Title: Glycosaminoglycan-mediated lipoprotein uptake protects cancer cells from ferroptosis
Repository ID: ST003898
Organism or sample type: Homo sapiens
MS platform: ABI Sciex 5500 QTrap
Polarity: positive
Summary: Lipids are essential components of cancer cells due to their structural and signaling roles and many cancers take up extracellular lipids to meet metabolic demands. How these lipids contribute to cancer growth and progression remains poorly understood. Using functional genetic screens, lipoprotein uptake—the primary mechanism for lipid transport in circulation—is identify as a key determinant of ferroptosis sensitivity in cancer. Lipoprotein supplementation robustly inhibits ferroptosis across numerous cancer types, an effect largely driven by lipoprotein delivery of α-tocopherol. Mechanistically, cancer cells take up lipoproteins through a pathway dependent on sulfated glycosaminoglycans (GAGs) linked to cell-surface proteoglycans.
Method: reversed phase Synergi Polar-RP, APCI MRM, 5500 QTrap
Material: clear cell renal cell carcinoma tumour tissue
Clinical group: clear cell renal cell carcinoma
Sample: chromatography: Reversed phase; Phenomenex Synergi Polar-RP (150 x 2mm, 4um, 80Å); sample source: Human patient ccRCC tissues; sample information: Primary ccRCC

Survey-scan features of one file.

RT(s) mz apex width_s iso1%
391 367.000 8.0e1 6 -
552 91.000 8.0e1 3 -
